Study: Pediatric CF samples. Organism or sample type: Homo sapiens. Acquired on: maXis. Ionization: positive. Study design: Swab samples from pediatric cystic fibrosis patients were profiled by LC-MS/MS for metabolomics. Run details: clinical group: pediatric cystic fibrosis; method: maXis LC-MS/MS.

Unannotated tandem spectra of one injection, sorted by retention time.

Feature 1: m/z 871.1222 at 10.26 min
99.0768 (26)
117.0873 (62)
157.1170 (40)
175.1294 (100)
186.1219 (24)
215.1439 (43)
233.1695 (43)
244.1666 (22)
251.1820 (23)
273.1848 (25)
291.2122 (40)
325.2707 (29)
389.2455 (22)
407.2967 (26)
465.3374 (32)
505.3340 (39)
553.4280 (23)
621.4329 (31)
795.5460 (26)
868.6955 (58)
869.1416 (33)
871.1252 (55)

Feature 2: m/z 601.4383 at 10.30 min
93.0656 (10)
114.0568 (8)
165.1219 (12)
185.1270 (9)
267.1321 (8)
295.1937 (10)
309.2750 (10)
315.1496 (16)
317.1693 (100)
318.2105 (12)
319.1835 (36)
320.1910 (14)
321.1652 (8)
325.2087 (8)
345.2032 (24)
351.2955 (8)
365.1307 (16)
411.3748 (8)
547.3309 (10)
599.4261 (36)
599.4733 (43)
601.4410 (59)

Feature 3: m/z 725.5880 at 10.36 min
105.0680 (3)
161.1260 (3)
184.0701 (4)
199.1682 (5)
218.2071 (3)
283.2620 (8)
284.2613 (10)
337.2727 (11)
338.2757 (4)
339.2947 (3)
361.2750 (6)
390.2725 (3)
414.3012 (4)
542.4891 (3)
585.5284 (7)
655.4302 (3)
668.5054 (3)
679.4805 (3)
722.5209 (3)
723.5060 (4)
723.5687 (3)
725.5933 (100)

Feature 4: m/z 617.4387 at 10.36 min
109.0971 (6)
154.0165 (6)
158.9561 (6)
162.9127 (6)
172.1139 (5)
193.0788 (6)
235.2090 (6)
236.2426 (6)
261.2338 (6)
269.2431 (8)
283.2681 (8)
331.1454 (12)
333.1651 (32)
334.1675 (11)
339.2539 (7)
355.2880 (8)
373.2525 (5)
547.3782 (6)
579.4555 (5)
598.4103 (5)
615.4266 (22)
617.4441 (100)

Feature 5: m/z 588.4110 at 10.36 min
117.0857 (51)
135.1148 (37)
157.1149 (55)
175.1259 (41)
215.1475 (30)
233.1099 (62)
295.2224 (33)
305.1709 (51)
313.2003 (30)
331.2044 (47)
389.2519 (37)
409.2555 (30)
429.2664 (27)
447.2928 (28)
467.3187 (58)
505.3334 (100)
518.3773 (30)
519.3976 (34)
561.3644 (46)
563.3698 (55)
585.4514 (26)
586.4548 (27)

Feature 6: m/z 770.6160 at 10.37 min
151.1123 (7)
165.1257 (5)
171.1010 (5)
184.0701 (84)
185.0724 (12)
193.1172 (6)
199.1664 (10)
231.2050 (7)
260.2303 (6)
293.2112 (7)
459.3467 (8)
627.5226 (9)
628.5478 (7)
630.5261 (6)
709.5126 (11)
729.4838 (7)
766.4689 (5)
766.9969 (10)
767.5659 (13)
768.5269 (7)
768.5992 (11)
770.6187 (100)

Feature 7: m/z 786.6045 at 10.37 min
86.0946 (4)
146.9796 (5)
184.0701 (100)
185.0748 (8)
227.1221 (4)
231.2048 (6)
259.2026 (6)
261.2213 (4)
309.2746 (16)
337.1020 (4)
473.3828 (5)
474.3616 (4)
509.4026 (4)
588.5350 (5)
605.5573 (4)
706.4668 (4)
723.4799 (5)
725.8282 (4)
783.5893 (12)
784.5869 (10)
784.6573 (5)
786.6129 (27)

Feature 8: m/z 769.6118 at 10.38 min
93.0678 (2)
107.0810 (2)
120.9630 (3)
127.0726 (3)
146.9747 (3)
184.0712 (33)
199.1642 (12)
260.2277 (4)
261.2188 (3)
283.2599 (11)
284.2654 (21)
285.2701 (3)
371.2321 (2)
411.3585 (2)
429.2817 (2)
593.3931 (2)
625.4210 (2)
709.5193 (5)
749.5341 (2)
766.5594 (4)
767.5573 (6)
769.6157 (100)

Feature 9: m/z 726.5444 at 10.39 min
95.0807 (42)
177.1259 (28)
184.0709 (28)
199.1664 (58)
203.1712 (27)
253.1845 (26)
262.2511 (25)
282.2794 (29)
313.1921 (29)
330.2802 (29)
331.2855 (27)
337.1095 (34)
337.2748 (100)
339.2837 (28)
361.2689 (40)
363.2896 (36)
391.2708 (25)
414.2985 (26)
585.5198 (32)
666.4727 (24)
723.4788 (26)
723.5311 (43)

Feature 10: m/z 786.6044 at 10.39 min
109.0572 (4)
115.0719 (5)
121.0960 (4)
171.0972 (4)
184.0707 (100)
185.0719 (8)
260.2300 (6)
277.2291 (4)
289.1747 (9)
309.2813 (19)
310.2729 (7)
335.1691 (4)
336.2927 (4)
411.3549 (4)
473.3528 (5)
570.5145 (5)
571.5314 (6)
605.4911 (4)
605.5508 (7)
783.5399 (11)
783.6000 (9)
784.5863 (14)

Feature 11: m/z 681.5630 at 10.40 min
110.1009 (2)
125.0922 (2)
133.0812 (2)
137.8266 (2)
186.1324 (2)
199.1630 (5)
248.1476 (2)
267.1046 (3)
283.2599 (8)
284.2652 (9)
301.1781 (2)
337.1028 (15)
338.1046 (4)
339.1183 (2)
365.1332 (30)
366.1325 (8)
399.2339 (3)
678.4697 (2)
679.4316 (3)
679.4976 (3)
679.5640 (5)
681.5627 (100)

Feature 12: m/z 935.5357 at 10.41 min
99.0800 (6)
138.1279 (5)
143.0816 (6)
175.1313 (14)
212.1379 (5)
261.2034 (7)
309.2764 (6)
336.2281 (7)
379.2413 (5)
409.3604 (6)
419.3120 (6)
431.3447 (6)
440.0891 (6)
451.0668 (6)
492.2920 (6)
505.2834 (5)
796.5800 (5)
863.4968 (5)
880.4666 (7)
933.6180 (11)
933.6924 (6)
935.5302 (100)

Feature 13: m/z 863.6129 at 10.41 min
97.0595 (19)
115.0713 (34)
117.0874 (84)
157.1191 (49)
159.1322 (22)
175.1294 (91)
186.1202 (18)
215.1595 (24)
233.1728 (100)
290.7297 (19)
291.2160 (58)
299.7236 (22)
309.2278 (28)
349.2548 (19)
367.2661 (39)
407.2982 (21)
465.3392 (22)
505.3425 (22)
556.4129 (21)
621.4183 (25)
861.6226 (41)
863.6047 (25)

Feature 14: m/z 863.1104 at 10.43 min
101.0918 (27)
115.0706 (34)
117.0864 (62)
157.1197 (58)
159.1373 (28)
175.1286 (100)
231.1546 (19)
233.1722 (42)
291.2132 (43)
309.2262 (19)
328.7506 (26)
349.2557 (55)
367.2632 (32)
389.2493 (30)
407.3040 (34)
447.2998 (36)
505.3266 (21)
679.4489 (26)
737.5000 (36)
859.5955 (21)
860.6051 (19)
861.5532 (25)

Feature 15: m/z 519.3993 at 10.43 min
165.1608 (7)
186.1521 (7)
231.0947 (6)
233.1138 (29)
235.1266 (100)
236.1340 (6)
237.1303 (5)
251.1279 (4)
255.2338 (6)
313.2311 (5)
370.3007 (4)
429.8314 (6)
449.3581 (6)
451.2566 (5)
461.3734 (5)
481.4509 (5)
517.3868 (10)
517.4246 (8)
519.4007 (23)

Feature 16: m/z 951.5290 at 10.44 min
117.0916 (3)
166.1272 (3)
179.0359 (3)
247.1965 (3)
378.4568 (3)
540.1314 (4)
577.2627 (3)
754.4177 (6)
755.4128 (4)
871.1120 (3)
871.5452 (4)
871.6234 (3)
873.6046 (6)
874.0983 (4)
874.6115 (7)
939.6046 (3)
948.6078 (5)
948.6556 (4)
949.5544 (9)
949.6314 (6)
949.6881 (7)
951.5278 (100)

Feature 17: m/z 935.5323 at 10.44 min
117.0860 (4)
183.2074 (5)
209.1529 (4)
217.1132 (5)
244.1663 (5)
305.2483 (4)
307.2574 (6)
349.0111 (5)
395.0230 (12)
413.0341 (11)
414.0410 (4)
419.2307 (5)
451.0742 (4)
467.0815 (5)
469.0935 (17)
525.1597 (10)
581.2299 (9)
582.2408 (4)
932.5415 (4)
932.6566 (4)
933.6310 (7)
935.5341 (100)

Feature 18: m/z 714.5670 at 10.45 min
147.1150 (12)
158.0793 (13)
175.1443 (13)
177.1239 (15)
201.1591 (23)
211.1443 (16)
215.1787 (12)
227.1731 (10)
231.1719 (12)
238.1430 (12)
239.1812 (10)
264.2647 (13)
319.1871 (10)
321.2577 (23)
339.2646 (34)
340.2692 (11)
397.2874 (10)
414.2977 (100)
415.3042 (26)
416.3046 (11)
711.5322 (26)
711.5587 (26)

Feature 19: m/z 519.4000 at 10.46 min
149.1270 (5)
167.0592 (5)
171.1134 (7)
189.0914 (5)
233.1092 (7)
234.1181 (12)
235.1278 (100)
236.1352 (8)
278.1505 (6)
365.1573 (5)
387.1064 (6)
457.3551 (6)
501.4168 (5)
517.3669 (13)
519.3964 (24)

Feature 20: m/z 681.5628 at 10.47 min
127.1450 (2)
167.1049 (3)
199.1642 (11)
267.1110 (2)
283.2546 (3)
285.2606 (4)
320.2415 (3)
337.1042 (19)
338.1106 (4)
343.2138 (3)
365.1344 (34)
366.1369 (5)
367.1420 (4)
383.2377 (3)
399.2037 (2)
401.2336 (2)
493.4138 (2)
617.4028 (2)
678.5125 (3)
679.4407 (2)
679.5231 (5)
681.5619 (100)

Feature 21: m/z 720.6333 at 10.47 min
107.0782 (3)
164.0065 (3)
184.0725 (13)
199.1683 (6)
271.2574 (3)
279.2659 (3)
283.2616 (100)
284.2635 (12)
306.2479 (2)
717.5292 (3)
718.5002 (2)
720.6376 (6)

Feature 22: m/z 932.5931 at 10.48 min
393.0049 (47)
395.0244 (100)
396.0259 (18)
411.0211 (25)
413.0310 (100)
414.0345 (24)
467.0795 (31)
469.0952 (66)
470.0980 (27)
523.1473 (12)
525.1572 (77)
526.1624 (22)
579.2095 (10)
581.2195 (39)
582.2166 (10)
599.2352 (11)
655.2904 (16)
711.3633 (20)
712.3599 (11)
767.4168 (13)
841.4915 (19)
930.6543 (11)

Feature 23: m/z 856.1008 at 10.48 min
115.0698 (49)
117.0871 (89)
157.1199 (91)
159.1362 (23)
175.1274 (100)
200.1175 (33)
203.1238 (57)
206.1355 (23)
233.1736 (93)
258.1643 (22)
264.1745 (24)
284.7061 (22)
287.1768 (30)
407.3079 (31)
475.2984 (23)
476.2888 (24)
852.7250 (25)
853.5559 (39)
853.6257 (43)
853.6949 (34)
854.1288 (46)
856.0941 (64)

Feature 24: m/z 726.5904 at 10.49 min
95.0799 (7)
133.0825 (9)
164.0035 (7)
199.1664 (30)
200.1672 (12)
203.1779 (7)
268.1526 (7)
283.2606 (7)
293.2081 (12)
337.2709 (38)
339.2966 (7)
359.2059 (6)
361.2754 (13)
401.2233 (7)
554.3759 (7)
585.5214 (20)
657.4474 (6)
668.5234 (9)
723.5836 (6)
724.5520 (13)
724.6198 (8)
726.5967 (100)

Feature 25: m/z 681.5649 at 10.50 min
177.1084 (2)
199.1464 (3)
199.1661 (6)
225.1411 (2)
227.1262 (3)
228.2012 (2)
261.1080 (2)
283.2609 (5)
284.2665 (9)
285.2679 (2)
337.1043 (13)
338.1085 (4)
365.1320 (25)
366.1384 (9)
399.2357 (3)
493.3844 (7)
511.4080 (3)
625.4015 (4)
678.5222 (6)
679.4609 (3)
679.5341 (6)
681.5643 (100)

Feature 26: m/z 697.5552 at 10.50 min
87.0390 (5)
125.0900 (5)
133.0981 (5)
137.0915 (7)
155.1004 (5)
227.1215 (5)
255.2268 (5)
257.2080 (5)
277.1754 (5)
279.2589 (12)
295.1597 (7)
337.2729 (27)
364.2631 (13)
399.2333 (11)
415.2235 (9)
417.2406 (4)
511.3914 (5)
626.4359 (7)
688.4448 (5)
694.4832 (5)
695.5427 (25)
697.5564 (100)

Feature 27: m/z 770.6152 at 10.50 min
120.0858 (8)
135.1124 (10)
146.9757 (10)
164.0042 (12)
177.1061 (11)
184.0697 (100)
185.0773 (9)
199.1682 (20)
335.2200 (8)
407.1979 (10)
585.5031 (8)
627.5254 (11)
629.4545 (8)
631.4848 (8)
633.5241 (10)
709.5147 (15)
729.5051 (12)
766.5920 (8)
767.5312 (12)
767.5891 (14)
768.5901 (17)
770.6183 (99)

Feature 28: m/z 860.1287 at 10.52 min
115.0736 (12)
117.0850 (17)
157.1169 (18)
175.1273 (69)
206.1343 (14)
233.1727 (41)
291.2096 (26)
447.2912 (13)
475.2853 (17)
503.3195 (14)
505.3327 (12)
523.3826 (12)
591.3690 (11)
737.4967 (16)
796.5538 (14)
853.5818 (14)
856.0995 (34)
856.5974 (33)
857.1098 (18)
857.5770 (24)
857.6220 (37)
858.5726 (100)

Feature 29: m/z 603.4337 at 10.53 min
117.0886 (10)
124.0880 (8)
125.0906 (8)
131.0042 (18)
189.0448 (19)
195.0879 (9)
243.0930 (8)
267.1269 (24)
268.1353 (15)
305.2346 (9)
316.1584 (11)
317.1632 (12)
324.2008 (71)
325.2043 (14)
356.1920 (17)
365.1367 (12)
582.5045 (8)
600.4205 (17)
600.4890 (8)
601.4284 (48)
601.4828 (13)
603.4304 (100)

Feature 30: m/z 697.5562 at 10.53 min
93.0646 (8)
109.1000 (7)
156.1443 (6)
207.1335 (7)
227.1258 (9)
238.1965 (7)
247.2036 (6)
257.2187 (6)
261.1458 (8)
263.2301 (8)
265.1485 (7)
337.2731 (53)
357.2148 (7)
378.3047 (6)
399.2342 (16)
413.2601 (6)
417.2202 (13)
627.4296 (7)
629.4615 (6)
694.4927 (6)
695.5347 (34)
697.5548 (100)
